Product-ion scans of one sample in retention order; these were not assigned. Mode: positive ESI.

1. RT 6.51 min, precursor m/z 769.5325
-----
184.073,469
579.530,1390
580.534,10000
625.518,316
626.518,745
627.521,868
628.525,3867
752.544,689
-----

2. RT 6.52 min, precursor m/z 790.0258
-----
184.072,1350
604.533,950
605.546,10000
731.599,6118
-----

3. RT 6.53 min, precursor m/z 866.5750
-----
681.578,10000
725.543,3611
808.577,629
866.581,7847
-----

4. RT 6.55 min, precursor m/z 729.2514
-----
184.071,634
264.269,350
266.284,703
282.288,543
284.294,1272
355.077,406
429.072,670
430.086,447
548.527,7275
549.520,1262
549.548,1010
566.550,10000
567.547,5732
-----

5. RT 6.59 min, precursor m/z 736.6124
-----
125.000,336
184.073,10000
185.076,4209
186.078,1834
734.206,582
-----

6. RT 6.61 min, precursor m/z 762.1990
-----
125.000,499
184.073,10000
185.076,2194
726.583,374
-----

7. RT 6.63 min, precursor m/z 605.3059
-----
117.010,913
575.297,4907
605.313,10000
-----

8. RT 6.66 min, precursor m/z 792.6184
-----
184.073,2628
323.293,1287
550.290,1628
605.545,1423
606.549,2227
607.553,10000
651.528,4171
734.565,362
-----

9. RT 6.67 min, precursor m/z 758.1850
-----
125.000,332
184.073,10000
739.598,455
-----

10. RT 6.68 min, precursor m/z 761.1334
-----
86.098,585
125.000,1333
184.073,10000
184.962,565
185.073,522
496.337,427
758.140,863
-----

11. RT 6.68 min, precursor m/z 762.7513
-----
125.000,683
184.073,10000
185.076,5547
186.077,3000
760.138,1255
-----

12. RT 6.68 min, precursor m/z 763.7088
-----
125.000,304
184.073,10000
185.076,4560
186.077,3404
187.081,442
761.132,495
-----

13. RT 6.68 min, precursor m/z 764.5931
-----
184.073,1460
185.076,710
186.077,669
187.080,146
623.501,77
762.142,60
764.591,10000
-----

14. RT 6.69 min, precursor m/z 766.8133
-----
341.304,1039
625.514,10000
-----

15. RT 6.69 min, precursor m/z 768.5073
-----
184.072,2205
626.518,537
627.527,10000
760.581,1157
-----

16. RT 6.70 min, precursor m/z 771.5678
-----
184.072,5431
185.076,583
577.521,323
599.496,1108
630.538,634
723.489,1776
753.604,693
760.578,10000
761.578,946
762.587,1103
763.584,871
764.592,538
-----

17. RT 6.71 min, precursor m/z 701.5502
-----
292.300,409
293.302,369
306.286,300
311.257,10000
312.260,8875
313.271,3121
314.276,2760
337.273,1231
338.275,1326
339.287,1159
340.291,1393
362.243,609
363.247,497
364.259,592
365.263,536
388.260,1436
389.264,1366
390.274,5197
391.277,5084
434.264,677
435.267,483
559.501,694
560.507,8039
683.516,924
-----

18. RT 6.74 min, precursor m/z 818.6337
-----
184.073,1500
677.546,347
760.579,10000
-----

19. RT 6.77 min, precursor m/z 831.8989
-----
125.005,493
184.074,8861
185.078,744
466.352,932
472.246,521
504.337,582
507.366,389
632.567,1496
690.560,378
712.503,307
771.553,866
772.499,400
772.516,320
773.587,1120
786.596,5875
787.583,565
810.598,8462
811.595,10000
813.689,328
-----

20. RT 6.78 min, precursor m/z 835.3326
-----
125.001,392
184.074,10000
185.077,673
-----

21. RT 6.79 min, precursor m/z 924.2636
-----
207.033,305
221.085,622
223.064,1187
266.999,1118
281.052,2656
285.010,432
297.082,1219
299.062,789
341.018,3066
355.070,7939
359.028,945
371.100,10000
415.036,747
429.087,8804
445.119,7061
503.106,1880
519.137,1709
577.123,505
593.154,358
651.141,676
667.172,304
873.194,411
889.225,4751
921.284,304
924.260,7954
-----

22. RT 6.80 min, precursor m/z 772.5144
-----
164.007,266
184.072,352
262.250,283
263.234,282
263.253,208
311.256,228
313.272,2457
337.273,1788
339.291,703
355.068,367
357.072,219
463.216,187
561.543,214
573.540,390
574.540,652
575.499,3081
591.538,253
592.554,668
593.507,1104
609.504,232
631.496,542
631.520,398
713.517,174
729.477,1736
753.596,295
754.600,2354
770.037,392
772.520,10000
-----

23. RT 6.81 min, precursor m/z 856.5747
-----
184.074,85
482.303,92
651.509,107
651.531,268
657.582,269
673.507,2074
673.557,109
797.500,1888
798.583,297
798.608,119
853.877,245
856.573,10000
-----

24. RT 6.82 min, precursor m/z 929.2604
-----
281.049,159
283.047,199
341.015,149
342.016,173
343.014,252
344.016,190
355.067,486
356.067,652
357.066,1029
358.066,745
359.063,359
371.099,454
372.098,575
373.097,962
374.096,730
375.095,333
429.086,223
430.087,411
431.085,677
432.085,614
433.080,391
434.081,187
446.118,270
447.114,475
448.113,518
449.113,264
894.221,1440
929.252,10000
-----

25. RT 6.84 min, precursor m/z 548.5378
-----
195.120,1003
252.267,819
264.265,9014
282.276,930
284.296,807
305.136,570
306.146,381
363.305,373
530.529,1102
548.535,10000
-----

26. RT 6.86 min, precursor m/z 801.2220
-----
59.062,1854
184.072,261
262.247,98
341.310,112
416.291,124
502.337,409
503.331,182
572.529,97
603.522,249
651.525,2369
740.587,110
772.490,225
774.579,564
786.586,894
787.576,256
787.603,114
792.541,2952
798.654,172
801.223,10000
-----

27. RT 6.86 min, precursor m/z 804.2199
-----
59.062,2338
184.072,6230
264.273,1021
353.305,472
368.185,723
619.558,3931
619.587,3440
745.600,1372
745.637,1029
786.587,1057
786.646,1057
793.541,354
804.221,10000
-----

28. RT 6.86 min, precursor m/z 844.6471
-----
184.073,1249
786.595,10000
844.648,1519
-----

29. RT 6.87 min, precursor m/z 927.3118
-----
223.062,1058
281.050,1632
282.050,1128
283.047,1084
341.015,2028
342.018,1774
343.013,1804
355.068,5489
356.069,6366
357.066,6358
358.066,3206
371.098,5983
372.101,6362
373.097,5406
374.097,2447
429.086,3930
430.088,4245
431.084,4966
432.086,2707
445.118,2591
446.119,3980
447.116,3672
448.116,2682
504.102,883
505.104,933
794.674,1440
892.227,10000
892.633,1469
-----

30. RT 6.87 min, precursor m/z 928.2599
-----
268.993,151
281.049,201
283.049,193
341.017,226
343.015,395
355.068,638
356.068,568
357.064,1004
358.066,352
359.064,295
371.101,616
372.100,561
373.097,823
374.098,399
375.096,248
429.086,370
430.086,399
431.084,765
432.083,371
433.084,282
445.118,238
446.123,357
447.114,622
448.112,259
449.114,264
505.102,191
893.225,1373
928.260,10000
-----

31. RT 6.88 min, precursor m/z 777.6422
-----
184.074,3680
185.076,362
387.289,8848
388.292,10000
390.276,4824
391.279,3603
510.295,424
511.297,840
592.575,668
635.539,402
636.539,5959
719.576,2032
759.548,677
-----

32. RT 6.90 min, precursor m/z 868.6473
-----
184.073,1377
683.589,1399
810.592,10000
-----

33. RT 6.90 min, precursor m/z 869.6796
-----
184.073,1076
684.594,1479
810.594,826
811.597,10000
-----

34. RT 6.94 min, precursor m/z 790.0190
-----
125.003,382
184.072,10000
185.076,3572
186.077,2263
262.262,402
339.287,457
574.538,372
574.556,1042
592.566,5198
603.528,1259
604.536,2748
605.546,3694
610.574,7024
744.576,424
754.592,469
754.630,512
772.627,5201
774.591,1019
775.601,3390
786.597,1524
787.592,1132
787.622,349
-----

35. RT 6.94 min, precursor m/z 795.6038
-----
184.072,416
652.536,1229
653.538,1861
654.544,10000
-----

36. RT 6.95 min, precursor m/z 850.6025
-----
184.072,688
299.062,163
341.004,175
355.064,672
355.078,237
371.098,721
429.076,196
445.114,399
551.492,333
577.517,416
651.531,4563
768.573,218
792.548,4956
850.612,10000
-----

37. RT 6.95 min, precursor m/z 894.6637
-----
184.072,1066
709.605,3872
753.576,2026
836.609,10000
894.670,1707
-----

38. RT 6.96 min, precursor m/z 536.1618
-----
147.065,1299
149.044,896
207.031,302
221.084,883
223.063,374
265.020,571
281.051,10000
299.061,2297
326.965,2169
341.016,1466
415.035,3340
503.105,3682
519.137,2488
536.164,5674
-----

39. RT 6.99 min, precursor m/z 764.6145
-----
184.073,1887
280.301,67
357.060,71
358.081,65
364.273,110
373.098,98
374.098,67
376.269,71
378.274,288
387.287,916
389.303,299
401.305,177
510.295,127
579.535,187
603.530,138
623.536,2168
744.525,110
746.551,105
762.143,79
764.604,10000
-----

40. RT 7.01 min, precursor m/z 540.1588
-----
147.065,551
148.067,325
149.065,707
223.081,284
267.018,314
281.049,839
282.056,854
283.047,3303
284.050,1350
285.043,1831
301.055,742
302.059,334
303.058,388
328.960,630
329.961,615
330.959,489
343.015,438
344.012,386
345.013,600
362.019,275
417.034,1014
418.027,524
419.031,1744
506.108,587
507.101,3262
522.150,283
523.129,2842
540.158,10000
-----

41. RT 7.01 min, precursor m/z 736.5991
-----
184.073,326
185.078,143
250.255,88
262.253,1471
264.272,140
280.270,126
314.282,85
315.284,136
339.281,53
441.227,151
442.310,81
556.550,598
558.558,303
573.515,133
574.546,213
574.568,276
579.518,92
595.483,94
693.479,546
736.599,10000
-----

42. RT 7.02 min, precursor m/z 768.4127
-----
341.305,1445
627.530,10000
-----

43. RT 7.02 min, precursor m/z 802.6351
-----
184.073,1708
390.276,382
413.302,976
603.528,773
627.529,923
661.545,544
744.585,10000
-----

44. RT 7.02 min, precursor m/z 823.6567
-----
120.020,666
184.073,2975
185.075,428
186.078,730
262.247,551
264.268,860
265.273,977
538.264,924
538.295,348
589.550,1154
613.580,446
624.566,637
625.567,3347
625.600,809
626.567,450
634.590,302
642.586,608
643.580,3335
644.594,533
661.587,308
680.550,352
682.570,1432
765.608,829
805.633,10000
806.536,1307
820.981,515
-----

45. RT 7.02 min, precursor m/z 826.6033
-----
341.304,371
587.533,321
627.530,6431
768.548,5156
808.663,420
826.602,10000
-----

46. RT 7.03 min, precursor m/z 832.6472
-----
184.073,1515
774.595,10000
832.641,3081
-----

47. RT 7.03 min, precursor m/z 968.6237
-----
184.072,876
774.591,10000
933.243,559
968.622,2515
-----

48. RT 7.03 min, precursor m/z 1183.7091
-----
289.159,475
402.224,493
588.296,524
603.528,483
614.317,548
713.379,525
717.345,493
746.598,906
747.623,537
831.528,425
887.551,768
888.075,706
937.611,677
994.160,542
1050.195,1172
1050.703,558
1087.338,1053
1087.689,811
1120.344,2026
1120.684,4912
1121.042,740
1123.723,1201
1139.687,705
1173.254,1346
1173.761,746
1177.723,422
1178.023,1729
1183.721,10000
-----

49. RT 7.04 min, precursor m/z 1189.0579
-----
289.150,472
588.293,317
614.323,427
937.106,1058
993.633,796
1014.551,384
1050.186,532
1087.332,1290
1087.657,348
1120.350,3296
1120.696,1237
1123.713,1027
1124.203,416
1139.365,476
1173.262,833
1173.754,417
1177.703,1028
1178.045,469
1183.379,10000
1183.708,3174
1189.054,1085
-----

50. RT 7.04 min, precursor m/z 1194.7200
-----
289.148,513
588.314,354
614.326,390
887.568,344
937.108,645
993.642,619
1050.183,751
1087.334,777
1120.351,3325
1120.681,1065
1123.713,646
1139.355,543
1173.252,845
1173.752,302
1177.696,878
1178.035,334
1183.376,10000
1183.710,2893
1189.052,1428
1189.389,328
1194.724,512
-----

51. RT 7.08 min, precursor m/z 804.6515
-----
184.073,1445
746.600,10000
804.651,1299
-----

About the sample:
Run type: pooled QC
Method: positive ion mode
Project: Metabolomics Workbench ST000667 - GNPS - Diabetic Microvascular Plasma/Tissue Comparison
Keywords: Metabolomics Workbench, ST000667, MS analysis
